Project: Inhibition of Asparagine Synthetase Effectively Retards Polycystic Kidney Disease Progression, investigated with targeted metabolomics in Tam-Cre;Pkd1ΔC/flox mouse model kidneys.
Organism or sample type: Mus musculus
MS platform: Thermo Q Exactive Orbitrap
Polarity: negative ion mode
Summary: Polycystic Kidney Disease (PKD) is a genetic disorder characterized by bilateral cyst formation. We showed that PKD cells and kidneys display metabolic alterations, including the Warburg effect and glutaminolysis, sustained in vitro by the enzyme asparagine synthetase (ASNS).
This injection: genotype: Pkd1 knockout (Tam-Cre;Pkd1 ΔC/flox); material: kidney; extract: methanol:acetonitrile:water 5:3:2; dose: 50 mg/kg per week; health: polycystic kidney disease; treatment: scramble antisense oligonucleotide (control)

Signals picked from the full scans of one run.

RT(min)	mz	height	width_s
0.56	246.939	5.4e5	2
0.56	216.945	3.9e5	2
0.56	435.119	3.7e5	2
0.56	202.950	3.5e5	2
0.56	667.065	3.3e5	2
0.56	292.945	2.7e5	2
0.56	307.958	2.4e5	2
0.56	442.017	2.2e5	3
0.56	224.023	2.1e5	3
0.56	588.075	1.2e5	2
0.56	332.021	1.1e5	2
0.56	318.094	9.3e4	2
0.56	336.016	7.7e4	3
0.56	360.965	7.4e4	3
0.56	87.020	7.2e4	16
0.56	293.943	7.1e4	2
0.56	98.956	7.0e4	2
0.56	310.954	6.9e4	2
0.56	190.036	6.4e4	3
0.57	306.568	2.0e5	2
0.57	151.040	1.5e5	6
0.57	364.966	1.4e5	1
0.57	319.115	1.1e5	3
0.57	290.945	9.2e4	2
0.57	156.030	7.9e4	3
0.57	332.031	7.1e4	2
0.57	130.965	6.6e4	7
0.57	448.004	6.4e4	1
0.57	134.018	3.8e5	4
0.57	303.943	3.3e5	2
0.57	305.939	1.5e5	2
0.57	247.039	9.6e4	3
0.57	259.953	9.6e4	1
0.57	330.131	8.0e4	3
0.57	346.912	6.9e4	1
0.57	270.932	2.3e5	1
0.57	344.916	2.1e5	1
0.57	558.065	1.8e5	2
0.57	336.062	1.5e5	2
0.57	174.947	1.2e5	1
0.57	283.070	8.9e4	4
0.58	196.895	3.4e5	3
0.58	709.122	2.6e5	2
0.58	300.049	2.2e5	3
0.58	402.918	1.4e5	2
0.58	231.028	1.3e5	3
0.58	214.996	1.2e5	2
0.58	393.993	1.2e5	1
0.58	212.910	7.6e4	1
0.58	482.102	5.8e5	2
0.58	80.917	5.3e5	1
0.58	322.045	3.5e5	3
0.58	523.999	2.2e5	2
0.58	261.038	1.7e5	3
0.58	533.105	1.5e5	3
0.58	282.916	1.5e5	2
0.58	319.044	1.4e5	3
0.58	232.976	1.3e5	3
0.58	119.024	1.2e5	4
0.58	284.912	1.0e5	1
0.58	230.991	6.2e4	1
0.59	135.895	4.4e5	1
0.59	174.041	4.3e5	2
0.59	305.028	1.9e5	2
0.59	204.004	1.8e5	2
0.59	318.060	1.7e5	2
0.59	145.051	1.6e5	2
0.59	356.999	1.4e5	2
0.59	251.989	1.3e5	2
0.59	401.920	6.5e4	1
0.59	289.033	3.4e5	3
0.59	243.027	2.7e5	3
0.59	547.121	2.0e5	3
0.59	223.927	1.4e5	2
0.59	260.089	1.3e5	3
0.59	371.015	1.3e5	1
0.59	309.046	1.3e5	2
0.59	420.021	1.0e5	2
0.59	543.030	7.8e4	2
0.59	348.087	7.4e4	2
0.59	580.079	7.3e4	1
0.59	495.896	6.3e4	1
0.60	305.045	6.9e5	2
0.60	288.120	3.1e5	2
0.60	309.088	3.0e5	3
0.60	266.005	2.9e5	2
0.60	317.110	2.9e5	2
0.60	333.059	2.9e5	2
0.60	248.023	2.5e5	3
0.60	271.105	2.4e5	2
0.60	261.109	2.4e5	2
0.60	298.060	1.9e5	2
0.60	258.038	1.9e5	2
0.60	357.083	1.8e5	3
0.60	233.007	1.5e5	1
0.60	523.058	1.4e5	2
0.60	304.044	1.3e5	2
0.60	366.960	1.3e5	2
0.60	158.925	1.3e5	1
0.60	367.065	1.3e5	1
0.60	495.042	1.3e5	2
0.60	326.989	1.2e5	2
0.60	204.034	1.1e5	4
0.60	640.140	1.1e5	2
0.60	207.015	1.1e5	2
0.60	299.943	9.4e4	2
0.60	289.115	8.7e4	2
0.60	292.923	7.3e5	2
0.60	253.050	4.6e5	2
0.60	290.099	4.4e5	2
0.60	230.007	4.4e5	2
0.60	274.104	4.4e5	2
0.60	585.077	3.5e5	2
0.60	261.029	3.0e5	1
0.60	343.020	2.9e5	2
0.60	378.013	2.7e5	2
0.60	376.101	2.6e5	2
0.60	131.035	2.6e5	4
0.60	475.990	2.4e5	1
0.60	337.125	2.3e5	2
0.60	287.125	2.3e5	1
0.60	190.018	2.1e5	3
0.60	216.981	2.1e5	2
0.60	216.928	2.1e5	2
0.60	154.928	2.0e5	3
0.60	275.125	1.8e5	3
0.60	314.905	1.8e5	2
0.60	355.088	1.7e5	3
0.60	342.060	1.7e5	1
0.60	224.843	1.6e5	2
0.60	279.566	1.6e5	2
0.60	487.100	1.4e5	1
0.60	303.120	1.2e5	2
0.60	683.054	1.2e5	2
0.60	412.882	1.1e5	1
0.60	293.028	9.9e4	1
0.61	454.076	6.7e5	2
0.61	88.040	5.0e5	2
0.61	246.992	3.8e5	2
0.61	98.974	3.6e5	2
0.61	273.042	3.4e5	2
0.61	233.047	3.4e5	1
0.61	460.028	3.2e5	2
0.61	189.004	2.9e5	2
0.61	241.012	2.7e5	2
0.61	203.067	2.6e5	3
0.61	176.056	2.6e5	3
0.61	478.090	2.5e5	1
0.61	502.030	2.4e5	2
0.61	72.993	2.3e5	5
0.61	560.140	2.2e5	2
0.61	371.083	2.1e5	1
0.61	351.057	1.8e5	2
0.61	267.072	1.7e5	2
0.61	289.141	1.5e5	3
0.61	284.044	1.5e5	2
0.61	272.944	1.4e5	2
0.61	222.968	1.3e5	1
0.61	316.012	1.3e5	1
0.61	297.005	1.2e5	1
0.61	321.050	1.1e5	1
0.61	201.071	9.5e4	4
0.61	156.925	9.2e4	2
0.61	241.059	7.3e5	2
0.61	280.036	6.9e5	3
0.61	207.051	6.3e5	2
0.61	308.099	6.2e5	2
0.61	71.014	5.9e5	2
0.61	162.843	5.3e5	2
0.61	176.896	5.3e5	1
0.61	178.894	5.1e5	2
0.61	174.017	5.1e5	2
0.61	164.840	4.2e5	2
0.61	113.024	4.1e5	2
0.61	384.037	3.7e5	2
0.61	163.840	3.6e5	2
0.61	572.080	3.4e5	2
0.61	112.040	3.2e5	2
0.61	105.019	3.1e5	2
0.61	293.069	2.9e5	1
0.61	301.024	2.4e5	2
0.61	299.100	2.1e5	1
0.61	188.866	1.6e5	3
0.61	185.057	1.6e5	3
0.61	376.136	1.6e5	1
0.61	98.967	1.5e5	3
0.61	112.988	1.5e5	1
0.61	274.977	1.3e5	1
0.61	252.935	1.3e5	2
0.61	259.013	1.1e5	2
0.61	173.057	6.5e5	2
0.61	186.046	6.0e5	1
0.61	244.988	5.8e5	2
0.61	210.983	5.5e5	2
0.61	380.062	5.5e5	1
0.61	152.996	5.2e5	2
0.61	142.999	5.2e5	2
0.61	144.030	4.8e5	2
0.61	163.061	4.6e5	2
0.61	249.055	4.2e5	2
